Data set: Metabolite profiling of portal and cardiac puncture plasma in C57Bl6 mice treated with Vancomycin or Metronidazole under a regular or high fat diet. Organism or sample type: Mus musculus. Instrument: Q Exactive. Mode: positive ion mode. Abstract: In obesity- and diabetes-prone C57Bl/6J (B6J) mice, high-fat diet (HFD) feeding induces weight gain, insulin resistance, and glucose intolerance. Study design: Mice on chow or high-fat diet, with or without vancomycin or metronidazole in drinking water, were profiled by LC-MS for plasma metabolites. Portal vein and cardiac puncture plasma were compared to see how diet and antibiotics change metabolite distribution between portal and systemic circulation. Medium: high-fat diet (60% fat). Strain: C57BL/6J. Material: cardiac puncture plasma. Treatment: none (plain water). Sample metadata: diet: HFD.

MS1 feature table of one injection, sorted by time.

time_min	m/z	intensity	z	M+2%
5.10	268.090	7.0e5	-	-
5.10	493.350	2.9e5	-	-
5.11	577.516	3.8e5	1	-
5.11	74.096	1.5e6	1	-
5.11	268.114	3.3e5	-	-
5.12	575.499	1.3e6	1	-
5.12	83.060	8.9e5	-	-
5.12	190.106	2.8e5	-	-
5.12	74.096	1.5e6	1	-
5.12	602.425	5.8e5	2	-
5.12	85.039	2.5e5	-	-
5.13	456.150	3.0e5	-	-
5.13	114.091	2.0e5	-	-
5.13	196.125	2.0e5	-	-
5.13	172.096	2.5e5	-	-
5.14	284.204	3.2e5	-	-
5.14	256.174	6.7e5	-	-
5.14	711.999	1.9e5	-	-
5.15	416.282	3.0e5	-	-
5.15	305.154	1.9e5	-	-
5.15	74.096	1.7e6	-	-
5.15	573.906	3.7e5	-	-
5.16	391.098	4.2e5	-	-
5.16	256.067	3.2e5	-	-
5.16	328.230	2.9e5	-	-
5.16	307.024	2.4e5	-	-
5.17	573.404	5.3e5	1	-
5.17	204.055	3.9e5	-	-
5.17	291.068	4.4e5	-	-
5.17	682.477	3.6e5	-	-
5.17	711.498	2.4e5	1	-
5.17	464.329	1.8e5	2	-
5.18	159.027	4.4e5	-	-
5.18	219.025	2.8e5	-	-
5.18	298.112	1.1e6	1	-
5.18	130.158	9.3e5	-	-
5.19	358.241	2.1e5	-	-
5.19	300.199	2.4e6	1	3
5.19	283.173	1.1e6	-	-
5.19	682.979	2.5e5	2	-
